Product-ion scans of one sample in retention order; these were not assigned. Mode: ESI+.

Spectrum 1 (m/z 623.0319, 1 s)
<mz>623.032 558.016 541.009 540.006 477.989 475.994 457.984 455.987 415.974 413.978 393.970 351.961 331.953 289.941</mz>
<intensity>1.00 0.27 0.11 0.85 0.35 0.19 0.06 0.16 0.11 0.11 0.22 0.08 0.10 0.07</intensity>

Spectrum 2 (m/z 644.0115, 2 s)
<mz>644.008 638.798 602.018 592.676 558.641 339.001</mz>
<intensity>1.00 0.04 0.16 0.04 0.04 0.05</intensity>

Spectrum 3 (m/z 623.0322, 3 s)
<mz>623.033 558.016 541.010 540.006 477.989 475.993 457.985 455.988 415.974 413.977 393.969 351.959 331.954 289.942</mz>
<intensity>1.00 0.27 0.11 0.86 0.35 0.18 0.05 0.16 0.09 0.12 0.20 0.07 0.10 0.07</intensity>

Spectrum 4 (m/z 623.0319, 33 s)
<mz>623.031 558.017 541.010 540.006 477.989 475.993 457.982 455.989 415.974 413.977 393.970 351.960 331.955 289.943</mz>
<intensity>1.00 0.31 0.10 0.92 0.34 0.18 0.06 0.19 0.13 0.14 0.19 0.08 0.11 0.07</intensity>

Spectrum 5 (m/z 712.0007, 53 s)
<mz>645.004 644.012 622.037 582.021 566.880 430.909 362.924 322.890 310.913 288.927 243.928 242.926 226.950 158.966</mz>
<intensity>0.04 1.00 0.08 0.04 0.05 0.13 0.21 0.07 0.11 0.05 0.04 0.14 0.33 0.22</intensity>

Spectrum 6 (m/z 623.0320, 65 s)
<mz>623.032 558.016 541.011 540.005 477.990 475.994 457.982 455.988 415.972 413.978 393.971 351.959 331.954 289.943</mz>
<intensity>1.00 0.33 0.12 0.91 0.38 0.23 0.06 0.17 0.12 0.17 0.21 0.09 0.12 0.05</intensity>

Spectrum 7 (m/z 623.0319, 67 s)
<mz>623.032 558.017 541.008 540.006 477.989 475.993 457.981 455.988 415.973 413.974 393.970 351.961 331.954 289.943</mz>
<intensity>1.00 0.33 0.12 0.93 0.37 0.21 0.06 0.18 0.14 0.12 0.22 0.09 0.11 0.08</intensity>

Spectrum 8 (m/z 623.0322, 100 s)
<mz>623.033 558.018 541.010 540.006 477.989 475.994 457.983 455.987 415.973 413.977 393.969 351.961 331.953 289.943</mz>
<intensity>1.00 0.31 0.10 0.94 0.36 0.21 0.07 0.19 0.13 0.13 0.21 0.11 0.11 0.07</intensity>

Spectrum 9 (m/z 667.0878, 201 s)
<mz>623.031 622.028 558.015 540.004</mz>
<intensity>0.11 1.00 0.04 0.11</intensity>

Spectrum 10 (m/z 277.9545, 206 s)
<mz>263.936 262.933 261.908 260.954 246.931 245.917 244.927 233.098 226.910 219.058 208.899 202.869 174.933 149.013</mz>
<intensity>0.15 1.00 0.08 0.07 0.08 0.06 0.29 0.07 0.16 0.09 0.19 0.05 0.10 0.06</intensity>

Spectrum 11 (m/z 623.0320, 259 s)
<mz>623.032 558.017 541.009 540.006 477.989 475.992 457.985 455.987 415.973 413.978 393.970 351.961 331.953 289.944</mz>
<intensity>1.00 0.33 0.10 0.96 0.40 0.24 0.06 0.20 0.13 0.13 0.21 0.08 0.11 0.08</intensity>

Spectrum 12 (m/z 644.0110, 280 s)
<mz>644.010 559.923 469.787 405.924 392.929 265.910</mz>
<intensity>1.00 0.04 0.03 0.03 0.03 0.05</intensity>

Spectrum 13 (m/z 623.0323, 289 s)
<mz>623.032 558.016 541.007 540.006 477.989 475.994 455.987 415.973 413.979 393.969 351.959 331.954 291.940 289.944</mz>
<intensity>1.00 0.27 0.11 0.85 0.35 0.19 0.18 0.11 0.11 0.17 0.07 0.09 0.06 0.06</intensity>

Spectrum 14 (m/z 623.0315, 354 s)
<mz>623.031 558.016 541.008 540.006 477.989 475.992 455.987 415.973 413.977 393.969 351.961 331.954 329.957 289.943</mz>
<intensity>1.00 0.31 0.12 0.96 0.38 0.23 0.17 0.17 0.11 0.23 0.09 0.11 0.06 0.08</intensity>

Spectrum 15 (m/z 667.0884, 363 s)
<mz>623.030 622.028 540.006</mz>
<intensity>0.11 1.00 0.10</intensity>

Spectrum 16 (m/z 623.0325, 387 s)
<mz>623.032 558.017 541.009 540.006 477.990 475.993 455.988 415.974 413.977 393.970 351.960 331.953 329.958 289.943</mz>
<intensity>1.00 0.31 0.14 0.97 0.36 0.19 0.17 0.12 0.16 0.23 0.09 0.11 0.06 0.08</intensity>

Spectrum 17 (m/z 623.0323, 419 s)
<mz>623.032 558.017 541.008 540.006 477.989 475.993 455.987 415.972 413.977 393.970 351.959 331.954 289.945 269.937</mz>
<intensity>0.92 0.35 0.13 1.00 0.39 0.24 0.21 0.15 0.15 0.24 0.10 0.14 0.08 0.06</intensity>

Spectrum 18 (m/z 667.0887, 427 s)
<mz>624.035 623.035 622.029 540.006</mz>
<intensity>0.04 0.20 1.00 0.13</intensity>

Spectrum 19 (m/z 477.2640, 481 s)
<mz>477.260 433.202 432.209 414.204 409.222 386.197 319.118 294.172 279.916 268.094 266.184 191.110 163.111 151.041</mz>
<intensity>0.72 0.20 1.00 0.15 0.09 0.08 0.10 0.20 0.08 0.09 0.09 0.10 0.12 0.07</intensity>

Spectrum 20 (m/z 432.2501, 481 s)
<mz>432.254 388.187 387.195 374.161 363.005 274.012 267.172 260.098 249.156 242.079 222.149 164.107 136.109 110.072</mz>
<intensity>0.46 0.35 1.00 0.10 0.10 0.09 0.12 0.13 0.29 0.11 0.25 0.10 0.11 0.10</intensity>

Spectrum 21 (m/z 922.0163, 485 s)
<mz>922.008 834.389 733.470 727.639 690.246 669.292 644.021 623.025 622.034 599.553 462.260 305.236 269.128 251.124</mz>
<intensity>1.00 0.04 0.04 0.05 0.04 0.04 0.04 0.05 0.11 0.05 0.04 0.04 0.04 0.04</intensity>

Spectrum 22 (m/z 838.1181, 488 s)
<mz>690.506 645.005 644.012 635.104 625.547 620.688 565.811 483.218 455.883 448.011 442.982 438.139 413.935 216.062</mz>
<intensity>0.09 0.17 1.00 0.07 0.09 0.08 0.09 0.08 0.08 0.09 0.09 0.08 0.07 0.12</intensity>

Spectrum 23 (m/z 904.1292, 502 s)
<mz>901.408 645.020 644.013 622.036 610.851 558.738 492.483 385.990 284.104 283.104 239.119 235.109 213.039 191.033</mz>
<intensity>0.05 0.13 1.00 0.05 0.04 0.04 0.04 0.04 0.09 0.42 0.04 0.04 0.04 0.04</intensity>

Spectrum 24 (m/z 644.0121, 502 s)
<mz>644.008 603.024 489.113 483.851 458.837 422.189 420.974 363.827 296.919 288.202 265.946 254.964 159.088 136.077</mz>
<intensity>1.00 0.15 0.06 0.06 0.06 0.08 0.07 0.08 0.06 0.10 0.08 0.06 0.07 0.06</intensity>

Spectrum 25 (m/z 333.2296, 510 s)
<mz>333.229 331.207 331.101 318.206 296.910 288.168 245.129 233.159 232.166 153.186 152.125 151.123 149.059 98.098</mz>
<intensity>0.19 0.05 0.06 0.07 0.05 0.05 0.06 0.12 0.07 0.05 0.19 1.00 0.08 0.05</intensity>

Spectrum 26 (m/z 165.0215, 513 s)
<mz>152.021 151.024 150.976 130.959 115.002 108.979 103.050</mz>
<intensity>0.20 1.00 0.26 0.31 0.47 0.24 0.28</intensity>

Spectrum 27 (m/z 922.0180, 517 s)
<mz>922.012 679.948 645.012 644.018 621.971 610.962 576.523 506.947 464.303 412.966 321.875 300.145 299.128 288.987</mz>
<intensity>1.00 0.04 0.06 0.13 0.03 0.04 0.05 0.04 0.03 0.03 0.04 0.04 0.04 0.03</intensity>

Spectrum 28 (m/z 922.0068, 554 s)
<mz>922.012 865.906 858.788 789.997 772.627 732.691 685.034 649.989 635.964 622.032 594.828 321.872 279.088 265.029</mz>
<intensity>1.00 0.05 0.06 0.07 0.06 0.07 0.07 0.05 0.05 0.13 0.06 0.06 0.06 0.09</intensity>

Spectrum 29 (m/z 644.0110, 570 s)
<mz>644.008 641.454 602.013 436.021 433.825 425.829 424.132 353.278 330.949 275.083 209.118 200.862 194.990 165.055</mz>
<intensity>1.00 0.07 0.11 0.09 0.07 0.07 0.07 0.06 0.08 0.06 0.25 0.07 0.07 0.07</intensity>

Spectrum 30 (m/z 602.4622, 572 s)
<mz>602.460 586.443 585.440 577.117 475.147 345.921 335.309 328.168 252.143 251.152 188.084 173.026 166.062 156.970</mz>
<intensity>1.00 0.06 0.10 0.05 0.04 0.04 0.04 0.05 0.05 0.21 0.05 0.05 0.12 0.05</intensity>

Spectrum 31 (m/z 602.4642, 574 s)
<mz>602.465 600.854 586.453 585.450 574.488 560.023 450.130 314.232 274.982 252.149 251.147 215.038 145.051 141.068</mz>
<intensity>1.00 0.08 0.07 0.12 0.08 0.07 0.10 0.07 0.10 0.10 0.30 0.07 0.08 0.08</intensity>

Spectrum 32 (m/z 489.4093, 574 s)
<mz>489.410 487.173 446.365 445.356 444.349 426.346 359.313 334.958 333.102 267.122 231.049 191.045 131.090 97.992</mz>
<intensity>0.40 0.06 0.12 0.29 1.00 0.06 0.07 0.06 0.08 0.07 0.08 0.06 0.07 0.07</intensity>

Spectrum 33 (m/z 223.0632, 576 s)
<mz>209.011 208.034 207.033 202.084 201.966 191.000 182.961 177.143 177.071 165.019 151.023 135.045 121.034 119.095</mz>
<intensity>0.85 0.80 1.00 0.29 0.30 0.40 0.35 0.38 0.38 0.38 0.30 0.38 0.42 0.45</intensity>

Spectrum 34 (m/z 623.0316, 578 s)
<mz>623.032 558.016 541.009 540.005 477.989 475.994 455.987 415.971 413.977 393.970 351.958 349.966 331.955 289.943</mz>
<intensity>1.00 0.32 0.11 0.91 0.40 0.21 0.19 0.12 0.13 0.16 0.08 0.06 0.12 0.06</intensity>

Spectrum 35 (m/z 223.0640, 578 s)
<mz>209.011 208.028 207.031 203.944 196.936 190.999 185.006 180.979 179.075 175.087 149.091 140.101 128.950 115.054</mz>
<intensity>0.30 0.48 1.00 0.22 0.23 0.24 0.25 0.29 0.23 0.22 0.29 0.35 0.27 0.28</intensity>

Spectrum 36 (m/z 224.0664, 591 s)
<mz>209.009 208.032 207.067 207.035 192.002 190.999 169.035 165.021 156.957 152.020 134.012 121.104 117.000 111.086</mz>
<intensity>0.70 0.38 0.26 0.97 0.49 1.00 0.34 0.36 0.20 0.24 0.22 0.22 0.22 0.33</intensity>

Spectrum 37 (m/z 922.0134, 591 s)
<mz>922.010 847.331 629.297 582.747 557.229 489.156 392.988 363.169 309.136 229.144 177.080 173.099 165.017 147.002</mz>
<intensity>1.00 0.07 0.07 0.07 0.06 0.07 0.06 0.06 0.08 0.06 0.10 0.09 0.08 0.06</intensity>

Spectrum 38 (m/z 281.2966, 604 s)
<mz>281.295 245.125 234.191 225.050 202.874 201.045 198.980 184.978 176.988 174.104 137.093 133.097 127.091 97.076</mz>
<intensity>1.00 0.08 0.08 0.10 0.07 0.07 0.07 0.08 0.07 0.07 0.09 0.07 0.07 0.13</intensity>

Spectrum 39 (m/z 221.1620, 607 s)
<mz>210.014 209.013 207.032 203.057 193.085 190.999 174.970 169.034 150.112 149.014 120.079 119.090 112.073</mz>
<intensity>0.23 0.99 1.00 0.32 0.18 0.41 0.20 0.28 0.20 0.18 0.19 0.19 0.23</intensity>

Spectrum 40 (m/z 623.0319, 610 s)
<mz>623.032 558.016 541.005 540.005 477.989 475.993 457.983 455.989 415.971 413.974 393.969 331.955 289.943 287.946</mz>
<intensity>1.00 0.34 0.07 0.86 0.40 0.16 0.07 0.22 0.14 0.18 0.20 0.12 0.10 0.07</intensity>

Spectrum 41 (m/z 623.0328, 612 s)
<mz>623.032 558.017 541.010 540.005 477.989 475.993 455.989 415.971 413.975 393.971 351.958 331.953 290.928 289.944</mz>
<intensity>1.00 0.29 0.12 0.90 0.33 0.19 0.23 0.13 0.14 0.27 0.11 0.11 0.08 0.08</intensity>

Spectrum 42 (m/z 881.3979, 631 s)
<mz>470.198 469.203 468.209 467.195 465.288 465.247 440.200 439.189 438.203 437.298 437.194 407.164 209.113 105.026</mz>
<intensity>0.04 0.17 0.15 0.75 0.05 0.04 0.04 0.04 0.23 0.04 1.00 0.05 0.04 0.04</intensity>

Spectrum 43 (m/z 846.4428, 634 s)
<mz>438.194 437.194 416.218 415.209 281.138 263.123 135.082 119.086</mz>
<intensity>0.08 1.00 0.04 0.35 0.08 0.04 0.09 0.26</intensity>

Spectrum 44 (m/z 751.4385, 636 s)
<mz>751.435 749.463 749.260 660.314 659.262 505.127 438.194 437.193 433.230 389.159 321.143 259.121 248.143 141.076</mz>
<intensity>0.04 0.04 0.36 0.04 0.07 0.05 0.25 1.00 0.04 0.04 0.05 0.04 0.04 0.05</intensity>

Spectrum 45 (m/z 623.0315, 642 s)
<mz>623.032 558.015 541.010 540.004 477.991 475.991 455.985 415.972 413.977 393.969 353.953 351.958 331.953 289.943</mz>
<intensity>1.00 0.28 0.14 0.92 0.38 0.26 0.17 0.15 0.19 0.19 0.07 0.10 0.11 0.07</intensity>

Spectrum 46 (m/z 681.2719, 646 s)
<mz>681.271 679.462 678.451 593.279 591.273 438.313 437.190 412.079 335.219 319.226 223.131 198.222 197.078 123.044</mz>
<intensity>1.00 0.07 0.06 0.04 0.12 0.04 0.06 0.04 0.06 0.05 0.05 0.06 0.05 0.04</intensity>

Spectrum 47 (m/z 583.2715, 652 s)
<mz>583.273 558.011 515.298 429.034 418.995 306.141 295.120 275.948 260.143 190.047 187.047 135.957 134.035 131.083</mz>
<intensity>1.00 0.12 0.07 0.07 0.09 0.07 0.08 0.07 0.08 0.07 0.08 0.08 0.07 0.08</intensity>

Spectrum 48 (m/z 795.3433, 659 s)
<mz>795.342 793.406 759.421 749.344 705.366 672.287 630.011 479.240 476.260 437.182 289.166 269.142 222.081 221.077</mz>
<intensity>1.00 0.07 0.05 0.08 0.07 0.05 0.06 0.11 0.05 0.05 0.06 0.05 0.05 0.07</intensity>

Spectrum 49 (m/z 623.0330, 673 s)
<mz>623.032 558.016 541.004 540.006 477.987 475.993 457.983 455.984 415.975 413.977 393.969 351.956 331.957 247.934</mz>
<intensity>1.00 0.32 0.09 0.93 0.30 0.23 0.08 0.20 0.15 0.11 0.25 0.09 0.07 0.07</intensity>

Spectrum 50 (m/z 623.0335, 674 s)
<mz>623.033 558.018 541.010 540.006 477.990 475.995 455.985 415.973 413.975 393.970 331.954 291.936 289.946 287.946</mz>
<intensity>1.00 0.32 0.17 0.91 0.42 0.23 0.24 0.14 0.12 0.25 0.18 0.08 0.09 0.08</intensity>

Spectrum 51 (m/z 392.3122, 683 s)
<mz>392.310 390.295 347.308 347.193 265.196 264.200 251.180 250.178 246.138 236.142 220.171 195.076 178.093 161.128</mz>
<intensity>1.00 0.09 0.09 0.07 0.08 0.16 0.08 0.14 0.06 0.06 0.08 0.07 0.07 0.07</intensity>

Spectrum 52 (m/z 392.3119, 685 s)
<mz>392.314 390.294 390.082 355.186 335.187 302.694 265.144 264.195 250.180 246.123 236.160 235.132 192.992 178.059</mz>
<intensity>1.00 0.08 0.05 0.05 0.05 0.06 0.05 0.17 0.09 0.05 0.11 0.06 0.05 0.06</intensity>

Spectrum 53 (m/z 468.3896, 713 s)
<mz>466.534 435.362 401.216 345.972 343.226 311.090 279.177 267.130 237.110 179.109 177.172 177.113 151.073 137.127</mz>
<intensity>1.00 0.07 0.07 0.08 0.07 0.11 0.06 0.06 0.12 0.07 0.09 0.06 0.08 0.06</intensity>

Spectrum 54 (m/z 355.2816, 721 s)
<mz>355.281 335.228 285.006 280.117 249.151 237.075 221.045 211.147 203.179 179.185 177.109 138.091 125.023 123.083</mz>
<intensity>1.00 0.06 0.06 0.05 0.08 0.05 0.07 0.07 0.07 0.05 0.06 0.05 0.07 0.05</intensity>

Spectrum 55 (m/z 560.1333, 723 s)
<mz>560.129 358.067 357.069 302.063 301.058 300.064 287.006 228.044 227.061 227.037 225.063 224.064 223.068 173.079</mz>
<intensity>1.00 0.14 0.16 0.08 0.09 0.08 0.16 0.12 0.16 0.07 0.20 0.14 0.10 0.09</intensity>

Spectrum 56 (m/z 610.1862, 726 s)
<mz>419.995 418.993 415.035 357.067 356.071 355.070 300.064 299.062 285.008 281.052 267.000 240.094 239.095 167.055</mz>
<intensity>0.15 0.27 0.19 0.13 0.32 1.00 0.22 0.46 0.29 0.19 0.16 0.16 0.62 0.20</intensity>

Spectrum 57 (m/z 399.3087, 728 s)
<mz>399.309 344.222 336.227 329.192 297.148 292.173 291.168 217.201 209.076 186.132 175.041 174.084 163.085 95.089</mz>
<intensity>1.00 0.03 0.11 0.03 0.04 0.04 0.08 0.03 0.05 0.03 0.03 0.04 0.03 0.03</intensity>

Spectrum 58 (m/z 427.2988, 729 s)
<mz>427.303 425.280 425.189 382.271 382.228 381.301 351.171 337.224 298.168 237.128 224.100 209.078 181.083 166.087</mz>
<intensity>1.00 0.09 0.11 0.08 0.10 0.11 0.07 0.08 0.24 0.08 0.09 0.11 0.10 0.07</intensity>

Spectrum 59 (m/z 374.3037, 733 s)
<mz>374.301 355.257 320.177 319.114 311.125 299.068 247.012 228.026 215.110 211.065 190.024 185.044 109.065 107.034</mz>
<intensity>1.00 0.06 0.06 0.06 0.05 0.06 0.08 0.07 0.05 0.06 0.08 0.07 0.06 0.06</intensity>

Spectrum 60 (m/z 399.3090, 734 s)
<mz>399.305 397.289 337.226 336.225 296.129 291.169 267.122 234.108 195.176 194.078 181.164 159.056 137.057 123.043</mz>
<intensity>1.00 0.13 0.09 0.17 0.07 0.22 0.06 0.06 0.06 0.07 0.07 0.06 0.07 0.07</intensity>

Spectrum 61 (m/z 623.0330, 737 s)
<mz>623.034 558.012 541.013 540.006 477.989 475.990 457.984 455.985 415.973 413.977 393.969 351.964 331.953 267.940</mz>
<intensity>1.00 0.30 0.09 0.83 0.30 0.13 0.07 0.15 0.10 0.11 0.09 0.08 0.09 0.07</intensity>

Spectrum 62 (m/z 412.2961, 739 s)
<mz>410.478 378.327 377.320 376.315 365.203 266.148 237.109 197.073 185.019 180.062 167.870 154.997 121.097 95.088</mz>
<intensity>0.04 0.06 0.35 1.00 0.03 0.03 0.03 0.03 0.04 0.05 0.03 0.04 0.04 0.05</intensity>

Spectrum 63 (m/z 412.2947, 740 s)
<mz>377.323 376.318</mz>
<intensity>0.25 1.00</intensity>

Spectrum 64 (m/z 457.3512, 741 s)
<mz>457.349 413.256 396.247 331.157 322.171 296.162 255.127 213.052 200.153 181.119 181.081 161.063 123.038 100.115</mz>
<intensity>1.00 0.05 0.06 0.05 0.05 0.05 0.06 0.04 0.05 0.04 0.06 0.04 0.06 0.07</intensity>

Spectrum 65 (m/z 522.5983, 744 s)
<mz>522.597 483.331 407.244 323.264 275.153 270.316 265.156 235.130 221.111 181.076 175.070 137.133 117.109 100.124</mz>
<intensity>1.00 0.01 0.01 0.01 0.01 0.01 0.01 0.01 0.02 0.01 0.01 0.01 0.01 0.01</intensity>

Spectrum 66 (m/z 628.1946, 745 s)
<mz>371.099 359.028 357.067 356.070 355.069 300.063 299.061 286.009 285.009 281.050 266.997 225.043 223.063 167.056</mz>
<intensity>0.21 0.32 0.19 0.31 1.00 0.11 0.58 0.11 0.34 0.12 0.10 0.25 0.47 0.11</intensity>

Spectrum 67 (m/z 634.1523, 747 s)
<mz>634.150 374.101 361.025 358.067 357.068 356.072 302.060 301.059 300.059 299.061 287.011 225.060 224.064 223.062</mz>
<intensity>1.00 0.19 0.16 0.46 0.49 0.33 0.21 0.23 0.17 0.16 0.24 0.29 0.19 0.16</intensity>

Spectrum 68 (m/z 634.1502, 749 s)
<mz>634.156 433.094 361.027 358.075 355.069 319.220 302.063 301.057 295.147 228.049 225.048 224.069 223.063 195.100</mz>
<intensity>1.00 0.22 0.23 0.31 0.38 0.22 0.33 0.35 0.27 0.23 0.40 0.22 0.24 0.20</intensity>

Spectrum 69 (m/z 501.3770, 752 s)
<mz>501.374 425.086 334.247 317.161 275.157 229.012 177.134 151.069 141.058 123.118 123.041 121.066 108.056 107.089</mz>
<intensity>1.00 0.03 0.04 0.03 0.03 0.05 0.04 0.03 0.04 0.05 0.05 0.03 0.03 0.04</intensity>

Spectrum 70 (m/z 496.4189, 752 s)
<mz>494.567 493.262 381.160 374.191 299.098 279.152 270.313 263.242 247.018 237.107 209.077 139.072 123.043 109.068</mz>
<intensity>1.00 0.14 0.09 0.09 0.08 0.08 0.09 0.11 0.12 0.15 0.08 0.08 0.11 0.08</intensity>

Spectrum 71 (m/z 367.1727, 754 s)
<mz>365.149 315.117 277.150 223.090 221.116 197.114 189.050 167.071 161.096 154.122 141.103 131.013 123.043 111.008</mz>
<intensity>1.00 0.46 0.53 0.64 0.58 0.41 0.46 0.44 0.54 0.43 0.55 0.68 0.70 0.41</intensity>

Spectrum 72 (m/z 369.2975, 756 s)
<mz>369.297 367.173 327.198 324.222 312.152 309.155 307.149 253.136 237.107 219.077 195.102 181.083 141.091 112.077</mz>
<intensity>1.00 0.14 0.07 0.08 0.09 0.08 0.13 0.12 0.09 0.07 0.07 0.13 0.08 0.07</intensity>

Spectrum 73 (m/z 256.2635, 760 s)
<mz>256.263 237.154 212.132 212.093 210.116 198.184 195.068 194.144 179.134 169.122 155.072 136.075 111.083 107.084</mz>
<intensity>1.00 0.07 0.28 0.05 0.14 0.04 0.05 0.06 0.04 0.04 0.18 0.05 0.05 0.05</intensity>

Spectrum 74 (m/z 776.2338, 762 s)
<mz>429.085 371.095 360.026 359.026 356.073 355.069 341.015 299.062 297.086 285.010 281.054 225.042 223.064 167.056</mz>
<intensity>0.27 0.30 0.14 0.36 0.34 1.00 0.20 0.57 0.13 0.25 0.15 0.15 0.24 0.27</intensity>

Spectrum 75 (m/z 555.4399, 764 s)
<mz>555.441 552.637 488.362 487.377 355.065 335.304 299.060 225.039 224.062 204.128 177.115 137.057 136.063 127.075</mz>
<intensity>0.17 0.08 0.10 0.20 0.08 0.07 0.10 0.08 0.09 0.21 0.06 0.07 1.00 0.07</intensity>

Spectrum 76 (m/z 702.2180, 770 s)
<mz>429.091 372.102 371.101 360.030 359.027 356.074 355.071 301.056 300.066 299.059 285.008 281.053 225.043 223.065</mz>
<intensity>0.26 0.17 0.28 0.32 0.64 0.22 1.00 0.22 0.28 0.57 0.33 0.21 0.27 0.77</intensity>

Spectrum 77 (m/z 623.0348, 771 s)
<mz>623.034 558.014 540.006 477.991 475.995 455.990 416.978 415.985 413.973 395.970 393.969 351.957 333.952 206.970</mz>
<intensity>1.00 0.34 0.99 0.32 0.22 0.19 0.16 0.15 0.17 0.12 0.18 0.11 0.10 0.11</intensity>

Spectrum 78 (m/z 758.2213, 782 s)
<mz>503.110 429.089 415.037 360.028 359.029 356.069 355.071 300.062 299.061 281.052 239.096 225.043 167.055 149.045</mz>
<intensity>0.19 0.25 0.24 0.18 0.46 0.12 0.23 0.30 1.00 0.17 0.41 0.25 0.45 0.14</intensity>

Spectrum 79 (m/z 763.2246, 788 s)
<mz>431.088 360.028 359.025 357.068 356.071 355.068 301.060 300.061 299.065 281.055 240.092 239.095 225.043 167.056</mz>
<intensity>0.34 0.50 0.44 0.39 0.37 0.50 0.76 0.82 1.00 0.46 0.42 0.74 0.40 0.51</intensity>

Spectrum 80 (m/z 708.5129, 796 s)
<mz>705.493 686.433 664.458 663.453 609.391 608.395 607.394 553.346 552.329 551.327 496.275 495.266 439.207 175.135</mz>
<intensity>0.06 0.06 0.30 0.59 0.09 0.32 0.95 0.06 0.36 1.00 0.32 0.72 0.12 0.08</intensity>

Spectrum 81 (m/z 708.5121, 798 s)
<mz>708.511 706.549 665.454 664.459 663.452 609.400 608.398 607.391 553.327 552.330 551.329 496.272 495.265 439.198</mz>
<intensity>0.14 0.03 0.04 0.32 0.69 0.08 0.37 0.75 0.04 0.31 1.00 0.23 0.79 0.15</intensity>

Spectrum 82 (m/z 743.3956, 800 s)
<mz>704.447 703.451 687.449 686.438 685.436 626.943 592.263 562.362 555.183 462.284 345.173 209.073 168.112 137.070</mz>
<intensity>0.06 0.05 0.12 0.28 1.00 0.04 0.03 0.05 0.04 0.04 0.04 0.04 0.04 0.03</intensity>

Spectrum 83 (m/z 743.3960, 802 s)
<mz>739.684 687.437 686.442 685.438 399.104 328.128 311.291 255.121 253.106 242.134 183.065 181.117 173.102 151.073</mz>
<intensity>0.04 0.16 0.32 1.00 0.04 0.04 0.04 0.04 0.05 0.04 0.04 0.04 0.04 0.04</intensity>

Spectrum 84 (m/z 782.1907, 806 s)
<mz>782.186 373.093 361.027 360.024 359.029 358.069 357.065 356.070 355.068 301.060 300.064 299.059 224.064 223.065</mz>
<intensity>1.00 0.20 0.37 0.22 0.48 0.34 0.58 0.47 0.57 0.50 0.34 0.46 0.20 0.27</intensity>

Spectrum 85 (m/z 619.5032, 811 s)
<mz>619.503 617.588 616.582 615.570 558.018 540.003 476.012 455.984 376.319 291.947 266.170 132.103 125.091 121.104</mz>
<intensity>1.00 0.22 0.37 0.10 0.23 0.22 0.10 0.11 0.19 0.10 0.25 0.10 0.10 0.12</intensity>

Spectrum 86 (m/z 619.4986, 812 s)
<mz>619.502 616.583 540.004 477.995 475.994 455.989 415.971 376.318 320.229 267.176 266.171 223.090 124.087 123.044</mz>
<intensity>1.00 0.41 0.51 0.24 0.17 0.17 0.13 0.15 0.13 0.14 0.32 0.13 0.13 0.15</intensity>

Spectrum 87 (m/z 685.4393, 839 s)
<mz>685.435 615.586 511.170 497.272 451.270 429.083 360.025 300.090 295.153 265.145 251.036 221.119 167.066 131.019</mz>
<intensity>1.00 0.07 0.07 0.05 0.06 0.08 0.09 0.06 0.10 0.05 0.06 0.05 0.05 0.07</intensity>

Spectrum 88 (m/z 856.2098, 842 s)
<mz>856.212 429.090 373.095 362.032 359.029 358.061 357.069 356.078 355.071 301.060 300.059 285.011 225.047 223.064</mz>
<intensity>1.00 0.06 0.07 0.10 0.10 0.06 0.19 0.10 0.10 0.11 0.08 0.06 0.08 0.10</intensity>

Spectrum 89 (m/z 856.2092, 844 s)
<mz>856.211 431.093 361.027 360.025 358.068 357.065 355.072 300.061 299.063 286.006 285.006 266.997 218.919 216.925</mz>
<intensity>1.00 0.10 0.17 0.25 0.15 0.14 0.31 0.12 0.11 0.12 0.13 0.12 0.13 0.15</intensity>

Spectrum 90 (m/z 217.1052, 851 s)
<mz>217.106 215.152 177.122 176.135 163.096 162.119 161.104 160.089 156.070 112.078 111.091 102.036</mz>
<intensity>1.00 0.05 0.07 0.06 0.06 0.06 0.08 0.11 0.05 0.08 0.05 0.05</intensity>

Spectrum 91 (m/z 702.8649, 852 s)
<mz>430.912 362.928 294.942 227.950 226.951 158.963</mz>
<intensity>0.05 0.12 0.03 0.04 1.00 0.19</intensity>

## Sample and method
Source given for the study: Colostethus panamansis
Instrument: maXis
This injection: medium: R2A broth; extract: ethyl acetate; setting: ventral skin
Project: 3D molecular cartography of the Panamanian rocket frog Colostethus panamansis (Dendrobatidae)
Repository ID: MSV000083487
